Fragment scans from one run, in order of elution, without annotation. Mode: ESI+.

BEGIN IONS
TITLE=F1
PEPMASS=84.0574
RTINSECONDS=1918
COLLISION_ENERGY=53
56.0497 100
53.0024 55
END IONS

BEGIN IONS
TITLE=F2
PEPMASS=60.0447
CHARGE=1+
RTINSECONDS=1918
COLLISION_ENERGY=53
60.0811 100
60.0447 18
END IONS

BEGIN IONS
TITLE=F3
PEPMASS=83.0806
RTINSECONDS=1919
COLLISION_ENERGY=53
74.0963 100
79.1777 89
60.9615 79
57.5389 68
53.4020 63
END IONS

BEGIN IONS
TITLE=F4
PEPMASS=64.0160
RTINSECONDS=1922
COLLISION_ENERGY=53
64.0184 100
57.8553 53
54.4459 44
END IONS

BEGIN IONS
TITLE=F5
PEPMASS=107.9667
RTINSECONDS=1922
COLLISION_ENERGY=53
92.0027 100
62.9999 99
67.0418 81
END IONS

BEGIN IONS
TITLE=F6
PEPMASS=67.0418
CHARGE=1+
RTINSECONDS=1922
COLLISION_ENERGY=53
67.0417 100
57.0130 93
52.0957 87
51.3586 77
END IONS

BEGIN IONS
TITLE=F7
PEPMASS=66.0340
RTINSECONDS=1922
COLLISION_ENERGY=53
66.0341 100
52.6072 5
50.7335 4
END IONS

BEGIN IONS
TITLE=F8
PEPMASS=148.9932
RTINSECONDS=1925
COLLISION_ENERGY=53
130.8672 100
92.0021 81
90.8896 78
76.0098 75
END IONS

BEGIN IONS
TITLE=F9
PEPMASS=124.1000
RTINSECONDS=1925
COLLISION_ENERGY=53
77.0911 100
79.0545 34
79.0167 30
59.0804 29
59.0679 29
56.0001 29
END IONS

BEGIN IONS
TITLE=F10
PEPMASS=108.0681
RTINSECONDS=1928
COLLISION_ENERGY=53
92.0002 100
80.1475 97
102.4592 86
63.4631 81
53.3508 67
50.2350 63
END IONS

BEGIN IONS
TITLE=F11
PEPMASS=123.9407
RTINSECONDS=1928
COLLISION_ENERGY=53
92.0030 100
77.0914 77
END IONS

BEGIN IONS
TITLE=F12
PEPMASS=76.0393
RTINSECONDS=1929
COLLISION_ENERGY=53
58.0654 100
58.3227 65
59.1997 59
52.2922 58
70.7501 56
57.0886 50
56.7168 49
END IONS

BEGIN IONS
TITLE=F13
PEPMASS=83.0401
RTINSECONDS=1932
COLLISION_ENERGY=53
64.4858 100
54.2874 93
64.4814 90
51.2015 86
END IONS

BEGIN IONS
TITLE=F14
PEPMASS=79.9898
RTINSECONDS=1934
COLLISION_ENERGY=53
62.8958 100
67.0745 94
END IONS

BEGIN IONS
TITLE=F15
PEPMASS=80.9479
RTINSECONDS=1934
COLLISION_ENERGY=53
54.0342 100
53.9978 48
64.0815 2
END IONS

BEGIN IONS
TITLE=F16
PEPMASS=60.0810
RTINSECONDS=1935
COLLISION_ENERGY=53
60.0811 100
60.0447 17
END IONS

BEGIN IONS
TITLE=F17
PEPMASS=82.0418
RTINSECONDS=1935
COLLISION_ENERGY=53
55.0375 100
55.0009 53
74.9629 51
END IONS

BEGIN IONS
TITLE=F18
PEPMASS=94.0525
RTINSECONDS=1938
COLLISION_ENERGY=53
92.0026 100
94.0527 78
52.0188 69
53.0236 53
END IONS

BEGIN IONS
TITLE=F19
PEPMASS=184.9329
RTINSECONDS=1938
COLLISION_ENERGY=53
164.7276 100
173.1038 85
126.1627 81
74.5694 79
102.7000 78
62.5828 75
71.1201 72
END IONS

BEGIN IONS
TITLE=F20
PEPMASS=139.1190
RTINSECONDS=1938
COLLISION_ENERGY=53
121.0395 100
98.0600 77
92.1104 68
55.0434 36
123.1153 34
END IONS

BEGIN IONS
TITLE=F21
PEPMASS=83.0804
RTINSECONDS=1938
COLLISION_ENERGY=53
50.9208 100
53.9640 78
END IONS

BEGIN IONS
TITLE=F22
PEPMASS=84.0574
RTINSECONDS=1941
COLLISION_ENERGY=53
56.0499 100
81.9445 48
END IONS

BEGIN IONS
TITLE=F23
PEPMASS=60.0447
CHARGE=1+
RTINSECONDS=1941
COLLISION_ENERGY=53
60.0447 100
55.2173 6
END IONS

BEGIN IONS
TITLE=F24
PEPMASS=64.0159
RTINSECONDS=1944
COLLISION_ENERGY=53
64.0186 100
56.6284 55
57.3899 55
60.1433 54
55.2687 53
END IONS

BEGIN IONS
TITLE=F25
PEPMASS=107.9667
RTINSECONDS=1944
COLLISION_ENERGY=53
91.5981 100
76.7472 97
62.9998 95
93.3589 82
56.4701 77
END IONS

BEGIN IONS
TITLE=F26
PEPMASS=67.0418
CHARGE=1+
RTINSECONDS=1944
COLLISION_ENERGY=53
67.0293 100
66.0340 67
65.7147 15
67.0415 14
66.6070 13
END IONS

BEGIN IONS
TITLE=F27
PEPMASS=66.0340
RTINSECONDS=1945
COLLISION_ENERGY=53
66.0340 100
55.3636 4
53.2061 4
END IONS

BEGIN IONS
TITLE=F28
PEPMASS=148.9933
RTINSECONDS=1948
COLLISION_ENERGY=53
92.0022 100
84.0407 95
136.5750 83
108.7079 82
66.6149 82
73.1778 81
66.9804 74
53.5520 72
68.4347 70
51.3304 69
END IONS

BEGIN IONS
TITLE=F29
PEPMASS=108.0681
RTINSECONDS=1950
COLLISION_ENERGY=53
86.1339 100
86.7164 97
52.3363 85
101.2840 85
85.6106 84
66.3757 78
62.2944 77
62.9999 75
END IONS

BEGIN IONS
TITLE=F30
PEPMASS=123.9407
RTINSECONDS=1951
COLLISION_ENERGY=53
77.0912 100
92.0051 73
91.9998 73
79.0543 40
96.9017 38
52.9837 31
72.9656 31
70.9462 30
68.0184 27
END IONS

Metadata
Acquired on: Thermo Q Exactive Orbitrap
Preparation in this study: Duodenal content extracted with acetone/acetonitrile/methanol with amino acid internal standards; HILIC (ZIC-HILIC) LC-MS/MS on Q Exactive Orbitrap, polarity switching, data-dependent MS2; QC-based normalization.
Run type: pooled QC
Sample: material: Duodenum; chromatography: HILIC; Merck SeQuant ZIC-HILIC (150 x 2.1 mm, 5 µm); treatment group: Quality Control
Title: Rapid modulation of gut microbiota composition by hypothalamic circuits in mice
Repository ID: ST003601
